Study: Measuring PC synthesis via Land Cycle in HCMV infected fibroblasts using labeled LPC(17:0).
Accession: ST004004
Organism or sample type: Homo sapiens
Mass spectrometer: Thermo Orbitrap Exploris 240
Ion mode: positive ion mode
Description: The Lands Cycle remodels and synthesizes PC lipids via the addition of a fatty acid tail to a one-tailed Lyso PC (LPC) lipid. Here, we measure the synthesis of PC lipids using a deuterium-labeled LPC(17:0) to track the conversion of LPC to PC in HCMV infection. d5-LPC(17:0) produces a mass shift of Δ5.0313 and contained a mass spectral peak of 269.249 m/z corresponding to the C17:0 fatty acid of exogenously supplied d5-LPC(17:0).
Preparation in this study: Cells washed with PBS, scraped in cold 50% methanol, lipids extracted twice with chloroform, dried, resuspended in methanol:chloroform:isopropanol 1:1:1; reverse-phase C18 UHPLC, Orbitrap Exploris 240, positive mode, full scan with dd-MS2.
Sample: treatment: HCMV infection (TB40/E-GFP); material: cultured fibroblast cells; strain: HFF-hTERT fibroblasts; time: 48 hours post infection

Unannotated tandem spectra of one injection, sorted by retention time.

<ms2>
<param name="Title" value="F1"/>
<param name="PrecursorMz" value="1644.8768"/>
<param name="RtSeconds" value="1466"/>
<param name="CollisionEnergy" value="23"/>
<m_z>153.4466 163.6835 271.2855 289.0689 326.8871 391.2218 573.9097 599.8596 880.6606 1609.1243</m_z>
<RelativeIntensity>88.92 79.54 76.42 79.93 84.47 84.28 76.71 81.54 85.99 100.00</RelativeIntensity>
</ms2>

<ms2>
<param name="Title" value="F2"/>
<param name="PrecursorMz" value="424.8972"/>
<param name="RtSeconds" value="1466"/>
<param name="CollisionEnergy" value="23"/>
<m_z>82.0689 121.9549 123.0511 184.0276 269.1341 356.8485 362.7506 363.6822</m_z>
<RelativeIntensity>75.71 74.11 84.23 85.48 100.00 94.05 71.31 74.52</RelativeIntensity>
</ms2>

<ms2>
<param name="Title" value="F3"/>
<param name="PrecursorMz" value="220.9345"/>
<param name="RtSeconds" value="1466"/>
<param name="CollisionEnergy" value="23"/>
<m_z>64.0321 66.9299 69.9750 90.9767 111.0027 198.0371</m_z>
<RelativeIntensity>20.73 19.04 20.33 100.00 17.98 19.86</RelativeIntensity>
</ms2>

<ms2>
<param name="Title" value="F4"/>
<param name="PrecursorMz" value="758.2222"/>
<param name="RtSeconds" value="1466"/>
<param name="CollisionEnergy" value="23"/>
<m_z>135.8903 149.0452 167.0556 221.0847 225.0437 239.0948 281.0512 295.1036 299.0619 341.0180 344.9769 348.7473 355.0697 359.0284 368.0162 369.1231 415.0363 429.0889 503.1078 563.0732 681.7994 758.2230</m_z>
<RelativeIntensity>3.71 9.04 11.10 13.71 9.22 22.90 26.34 8.31 100.00 8.14 4.81 4.34 40.09 37.08 4.16 5.51 38.26 60.64 50.54 4.68 4.07 5.96</RelativeIntensity>
</ms2>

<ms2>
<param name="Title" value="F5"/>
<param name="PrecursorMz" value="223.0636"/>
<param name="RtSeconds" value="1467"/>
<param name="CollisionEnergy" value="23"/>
<m_z>57.9363 60.9360 84.9580 160.1270 223.0634</m_z>
<RelativeIntensity>14.86 12.71 16.00 14.98 100.00</RelativeIntensity>
</ms2>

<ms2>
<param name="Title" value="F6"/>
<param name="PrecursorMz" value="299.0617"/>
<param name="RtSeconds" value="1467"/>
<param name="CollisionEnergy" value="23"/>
<m_z>97.9094 100.1346 232.2880 299.0628</m_z>
<RelativeIntensity>60.09 50.60 55.25 100.00</RelativeIntensity>
</ms2>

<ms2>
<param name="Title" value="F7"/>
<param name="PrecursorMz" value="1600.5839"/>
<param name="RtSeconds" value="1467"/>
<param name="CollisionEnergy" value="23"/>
<m_z>156.1817 177.6876 213.6471 233.4574 289.5926 305.3623 391.1784 492.7160 933.7590 1010.3429</m_z>
<RelativeIntensity>87.94 84.08 100.00 84.28 92.29 89.06 95.61 80.37 98.83 93.70</RelativeIntensity>
</ms2>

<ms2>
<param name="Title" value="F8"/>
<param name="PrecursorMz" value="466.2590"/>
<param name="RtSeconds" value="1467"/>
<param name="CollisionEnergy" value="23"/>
<m_z>152.9610 184.9825 264.2964 371.1005 463.0970</m_z>
<RelativeIntensity>89.01 92.43 85.16 84.13 100.00</RelativeIntensity>
</ms2>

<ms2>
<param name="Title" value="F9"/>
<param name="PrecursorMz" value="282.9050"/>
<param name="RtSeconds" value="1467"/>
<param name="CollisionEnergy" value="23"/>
<m_z>88.3296 88.3330 88.9785 99.2432 113.0620 113.1790 173.4717 209.3137</m_z>
<RelativeIntensity>100.00 93.19 85.58 85.82 80.05 95.51 82.05 78.61</RelativeIntensity>
</ms2>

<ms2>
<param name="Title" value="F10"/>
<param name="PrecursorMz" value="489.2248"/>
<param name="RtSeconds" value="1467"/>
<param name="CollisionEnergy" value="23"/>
<m_z>69.0368 128.9288 151.1499 152.9641 200.0645 288.0150 400.9855 489.2245</m_z>
<RelativeIntensity>7.50 6.89 7.12 7.02 8.01 6.67 7.84 100.00</RelativeIntensity>
</ms2>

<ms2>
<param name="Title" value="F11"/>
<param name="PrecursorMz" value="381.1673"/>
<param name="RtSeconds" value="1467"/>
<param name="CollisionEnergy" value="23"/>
<m_z>57.9775 70.0679 265.2276 327.6997 354.0547 381.1673</m_z>
<RelativeIntensity>8.56 7.02 8.16 8.17 8.03 100.00</RelativeIntensity>
</ms2>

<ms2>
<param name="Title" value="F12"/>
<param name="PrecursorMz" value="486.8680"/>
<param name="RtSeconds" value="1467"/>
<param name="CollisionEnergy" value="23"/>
<m_z>142.8200 282.9050 332.1261 464.1755</m_z>
<RelativeIntensity>82.13 90.14 100.00 91.65</RelativeIntensity>
</ms2>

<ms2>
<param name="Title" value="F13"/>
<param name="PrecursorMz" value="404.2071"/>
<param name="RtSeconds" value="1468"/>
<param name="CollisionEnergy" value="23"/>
<m_z>73.0613 201.8533 261.8806 316.1101 332.8291</m_z>
<RelativeIntensity>98.24 93.65 86.67 97.46 100.00</RelativeIntensity>
</ms2>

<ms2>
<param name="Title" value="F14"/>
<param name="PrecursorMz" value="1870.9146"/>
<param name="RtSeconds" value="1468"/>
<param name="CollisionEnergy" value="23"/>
<m_z>187.4111 343.0666 746.8849 765.7874 832.1124 1068.2106 1324.2787</m_z>
<RelativeIntensity>68.41 65.43 80.91 100.00 66.50 78.17 75.24</RelativeIntensity>
</ms2>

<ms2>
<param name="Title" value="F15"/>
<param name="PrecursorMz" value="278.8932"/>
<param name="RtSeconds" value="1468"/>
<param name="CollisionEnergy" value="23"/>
<m_z>72.0499 85.1125 101.8739 164.0071</m_z>
<RelativeIntensity>95.64 100.00 89.32 84.68</RelativeIntensity>
</ms2>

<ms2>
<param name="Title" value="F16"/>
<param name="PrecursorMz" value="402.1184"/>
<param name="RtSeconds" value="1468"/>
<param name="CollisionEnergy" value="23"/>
<m_z>61.0600 139.0841 171.8674 182.1593 197.1234 327.0107</m_z>
<RelativeIntensity>67.77 69.73 77.78 74.76 72.61 100.00</RelativeIntensity>
</ms2>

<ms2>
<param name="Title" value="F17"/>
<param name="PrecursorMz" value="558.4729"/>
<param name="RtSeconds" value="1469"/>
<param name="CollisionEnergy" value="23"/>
<m_z>65.0304 88.0543 89.9990 163.1050 183.2349 247.0711 542.0294</m_z>
<RelativeIntensity>85.50 80.66 100.00 81.93 93.55 89.01 85.79</RelativeIntensity>
</ms2>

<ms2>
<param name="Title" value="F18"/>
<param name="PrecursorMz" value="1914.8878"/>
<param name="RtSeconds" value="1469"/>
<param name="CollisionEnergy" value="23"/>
<m_z>167.7564 194.4428 227.8879 269.7708 319.4800 337.9519 394.1282 840.3875 1522.9711</m_z>
<RelativeIntensity>89.84 84.38 86.67 83.50 84.62 86.47 76.17 100.00 78.37</RelativeIntensity>
</ms2>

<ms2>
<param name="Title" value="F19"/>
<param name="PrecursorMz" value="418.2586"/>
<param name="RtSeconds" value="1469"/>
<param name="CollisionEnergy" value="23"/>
<m_z>125.8829 138.0648 282.9034 300.9388 328.0471 378.1865</m_z>
<RelativeIntensity>74.76 78.81 100.00 76.71 80.81 83.30</RelativeIntensity>
</ms2>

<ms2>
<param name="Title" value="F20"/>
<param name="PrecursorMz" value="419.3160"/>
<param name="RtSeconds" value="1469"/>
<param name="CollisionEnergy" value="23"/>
<m_z>64.9684 88.9781 92.9189 200.0071 275.2180 350.8933 361.6908</m_z>
<RelativeIntensity>86.18 91.99 100.00 97.51 90.28 98.68 95.85</RelativeIntensity>
</ms2>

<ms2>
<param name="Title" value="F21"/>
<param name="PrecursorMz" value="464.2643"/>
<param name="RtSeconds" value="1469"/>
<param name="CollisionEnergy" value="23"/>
<m_z>105.0276 105.4118 153.7233 158.4810 176.4196 194.6782 248.1328 338.4240 367.7421</m_z>
<RelativeIntensity>81.20 85.35 73.54 70.65 69.34 77.69 76.46 100.00 75.83</RelativeIntensity>
</ms2>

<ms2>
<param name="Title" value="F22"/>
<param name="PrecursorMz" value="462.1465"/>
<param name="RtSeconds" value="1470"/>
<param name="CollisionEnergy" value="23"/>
<m_z>68.9515 256.2914 356.9752 415.9251</m_z>
<RelativeIntensity>84.28 100.00 88.48 87.26</RelativeIntensity>
</ms2>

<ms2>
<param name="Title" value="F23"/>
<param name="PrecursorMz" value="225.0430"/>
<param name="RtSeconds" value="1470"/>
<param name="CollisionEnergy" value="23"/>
<m_z>53.9722 79.0846 89.1244 106.9687 225.0427</m_z>
<RelativeIntensity>28.74 26.83 26.54 25.24 100.00</RelativeIntensity>
</ms2>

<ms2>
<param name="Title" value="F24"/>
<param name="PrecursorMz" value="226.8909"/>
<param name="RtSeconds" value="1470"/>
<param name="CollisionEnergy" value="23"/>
<m_z>146.9901 197.9996 198.8528 202.0658 205.0514 226.8911</m_z>
<RelativeIntensity>57.37 54.39 63.33 100.00 54.35 63.48</RelativeIntensity>
</ms2>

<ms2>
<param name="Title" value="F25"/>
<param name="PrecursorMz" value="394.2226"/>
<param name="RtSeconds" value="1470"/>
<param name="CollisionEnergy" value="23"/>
<m_z>128.9245 137.8834 181.1115 308.2093 363.7900</m_z>
<RelativeIntensity>89.27 80.68 99.18 100.00 84.70</RelativeIntensity>
</ms2>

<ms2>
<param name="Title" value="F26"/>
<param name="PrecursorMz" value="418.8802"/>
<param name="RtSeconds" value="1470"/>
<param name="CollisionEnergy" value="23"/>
<m_z>50.9576 64.9867 109.1182 123.1161 127.1467 174.8049 232.0223 232.1922 350.8921</m_z>
<RelativeIntensity>100.00 88.48 94.04 81.25 91.65 98.29 96.97 87.45 96.09</RelativeIntensity>
</ms2>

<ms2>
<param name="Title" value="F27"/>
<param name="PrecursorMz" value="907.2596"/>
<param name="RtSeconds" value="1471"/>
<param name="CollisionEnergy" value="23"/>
<m_z>100.0139 138.8706 227.7512 287.0708 630.6604 667.3281 860.2584</m_z>
<RelativeIntensity>87.79 100.00 86.23 93.95 91.80 94.92 96.34</RelativeIntensity>
</ms2>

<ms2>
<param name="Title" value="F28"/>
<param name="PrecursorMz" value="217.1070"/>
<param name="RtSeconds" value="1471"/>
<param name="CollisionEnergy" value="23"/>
<m_z>217.1064 217.1205 217.1591 217.1956</m_z>
<RelativeIntensity>100.00 24.84 25.27 22.51</RelativeIntensity>
</ms2>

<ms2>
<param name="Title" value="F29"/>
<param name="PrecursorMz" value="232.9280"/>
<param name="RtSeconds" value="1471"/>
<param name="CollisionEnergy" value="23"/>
<m_z>51.9904 77.0271</m_z>
<RelativeIntensity>100.00 81.47</RelativeIntensity>
</ms2>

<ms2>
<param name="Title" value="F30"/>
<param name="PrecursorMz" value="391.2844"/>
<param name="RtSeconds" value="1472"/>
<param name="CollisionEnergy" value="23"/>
<m_z>52.7056 56.3329 77.1942 91.4013 111.4818 170.9896 180.5232 190.5028 213.0989 236.0945 361.5101</m_z>
<RelativeIntensity>74.27 84.08 72.12 69.04 100.00 88.72 73.29 73.39 79.00 84.72 85.89</RelativeIntensity>
</ms2>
